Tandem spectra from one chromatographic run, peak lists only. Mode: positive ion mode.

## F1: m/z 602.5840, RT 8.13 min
strong (>30%): 262.256 567.515 567.536
medium (5-30%): 88.110 89.059 327.279 370.362 417.267 441.380

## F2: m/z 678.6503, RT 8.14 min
strong (>30%): 379.277 381.298 517.421 580.532 678.648
medium (5-30%): 59.064 184.075 265.250 379.290 383.306 407.313 461.345 489.405 601.507 660.619
weak (<5%): 263.234

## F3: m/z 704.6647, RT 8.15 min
strong (>30%): 59.060 184.074 185.079
medium (5-30%): 124.999 184.061 369.361

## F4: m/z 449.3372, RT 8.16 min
strong (>30%): 59.064 449.344

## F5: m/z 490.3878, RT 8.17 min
strong (>30%): 100.115 490.388
medium (5-30%): 83.086 391.273
weak (<5%): 149.026 305.123

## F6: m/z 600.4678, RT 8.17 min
strong (>30%): 565.526 600.466
medium (5-30%): 327.285 415.256 565.503 583.440
weak (<5%): 369.357

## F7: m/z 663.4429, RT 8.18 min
strong (>30%): 607.386 663.450
medium (5-30%): 439.193 495.262 495.279 551.311 551.334 576.417 607.365
weak (<5%): 495.243 590.496

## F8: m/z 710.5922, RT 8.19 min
strong (>30%): 675.553 710.583
medium (5-30%): 100.114 369.349 395.296
weak (<5%): 100.110 413.255

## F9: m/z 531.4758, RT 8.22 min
strong (>30%): 531.479
medium (5-30%): 407.405

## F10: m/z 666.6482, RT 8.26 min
strong (>30%): 631.566 666.647
medium (5-30%): 311.291 337.276 369.340 648.652
weak (<5%): 59.064 245.234 311.311 318.300 429.389 547.462 648.552 648.606 649.554 649.584

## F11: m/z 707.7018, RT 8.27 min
strong (>30%): 317.210 590.595 592.597 630.536
medium (5-30%): 184.072 236.236 608.597 707.708

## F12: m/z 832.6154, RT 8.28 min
strong (>30%): 184.074 649.520 773.514 797.662
medium (5-30%): 385.273 774.639 797.622 827.703

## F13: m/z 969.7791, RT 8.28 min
strong (>30%): 969.787
weak (<5%): 59.062

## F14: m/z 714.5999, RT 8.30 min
strong (>30%): 369.349 714.597
medium (5-30%): 441.321
weak (<5%): 149.135 217.198 233.223 243.216 329.232 559.048 661.539

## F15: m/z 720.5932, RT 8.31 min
strong (>30%): 369.357 579.543
medium (5-30%): 161.136 184.074 280.266 282.293 369.335
weak (<5%): 121.099

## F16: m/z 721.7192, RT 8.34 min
strong (>30%): 580.540 721.712
medium (5-30%): 59.060 59.066 88.114 184.079 264.269 369.335 369.361 370.368 604.579 604.607 606.580 622.597 622.637
weak (<5%): 370.353 622.619 691.543

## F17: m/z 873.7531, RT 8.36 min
strong (>30%): 815.699
medium (5-30%): 184.073 873.745
weak (<5%): 786.590 814.579

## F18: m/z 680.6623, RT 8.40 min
strong (>30%): 663.453 680.665
medium (5-30%): 59.063 381.303 383.315 463.377 491.410 495.267 519.441 551.331 607.391
weak (<5%): 264.268 369.359 407.319 409.328 439.212 493.423 512.239 575.492 604.594 662.641

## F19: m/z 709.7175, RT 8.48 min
strong (>30%): 709.714
medium (5-30%): 88.113 604.600 622.608
weak (<5%): 59.065 236.235 264.271 313.264 327.223 341.225 586.599 608.406 664.467 676.487 692.500

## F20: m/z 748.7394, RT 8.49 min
strong (>30%): 184.073 631.621 649.638
medium (5-30%): 100.112 264.266 265.271 369.354 370.358 371.361 385.272 613.621 630.610 630.636 648.617 688.582 688.604 713.570 748.731
weak (<5%): 250.248 263.253 607.527 607.563 607.588 613.644 647.535 647.571 649.609 731.592

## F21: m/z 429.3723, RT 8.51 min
strong (>30%): 429.376
medium (5-30%): 88.115 103.131 165.092

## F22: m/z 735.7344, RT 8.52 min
strong (>30%): 735.731
medium (5-30%): 88.114 184.074 282.285 618.616 630.616 636.628 648.631 718.532
weak (<5%): 59.065 185.074 250.252 262.250 262.258 264.268 278.282 308.298 339.283 339.306 349.214 369.368 370.367 413.263 612.610

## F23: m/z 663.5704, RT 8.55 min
strong (>30%): 278.281 369.349 495.265 551.324 607.390 645.638 663.575
medium (5-30%): 135.118 147.113 175.150 203.175 233.222 277.217 279.287 295.222 296.306 297.292 383.130 439.187 439.204 576.407 607.366 607.415 627.628 645.543 645.580
weak (<5%): 102.128 189.165

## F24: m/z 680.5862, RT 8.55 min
strong (>30%): 607.389 663.452 680.591
medium (5-30%): 381.306 383.315 407.320 409.329 495.261 521.451 551.331 575.496 663.575
weak (<5%): 385.341 439.193 463.374 519.453 547.483 624.385

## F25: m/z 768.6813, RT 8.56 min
strong (>30%): 310.306 768.683
medium (5-30%): 88.114 184.075 282.277 308.288 361.274 627.530 708.517
weak (<5%): 124.997 309.301 363.285 579.527 709.537

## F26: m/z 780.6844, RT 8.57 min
strong (>30%): 597.485 721.484 780.677
medium (5-30%): 100.113 146.984 184.071 351.189 507.408 575.490 575.515 721.538 745.643
weak (<5%): 239.237 265.263 474.311 481.364 605.527

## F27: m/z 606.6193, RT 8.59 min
strong (>30%): 606.612
medium (5-30%): 266.296 340.357 588.609 589.595
weak (<5%): 266.277 284.290

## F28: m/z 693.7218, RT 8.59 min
strong (>30%): 337.269 396.352 620.540 658.562 658.586 693.718
medium (5-30%): 88.110 88.119 338.276 339.296 579.527 579.545

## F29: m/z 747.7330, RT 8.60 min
strong (>30%): 262.253 370.356 630.599 630.628 648.630
medium (5-30%): 59.064 184.072 185.076 259.242 280.264 369.349 432.362 433.351 433.372 606.560 606.608 646.612 687.588 747.731
weak (<5%): 161.135 189.161 227.127 250.254 612.614 687.515 687.560

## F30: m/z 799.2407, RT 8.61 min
strong (>30%): 760.588 799.243
medium (5-30%): 184.070 184.083 391.281 392.287 462.389
weak (<5%): 391.296

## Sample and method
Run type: pooled QC
Method: QTOF positive mode
Title: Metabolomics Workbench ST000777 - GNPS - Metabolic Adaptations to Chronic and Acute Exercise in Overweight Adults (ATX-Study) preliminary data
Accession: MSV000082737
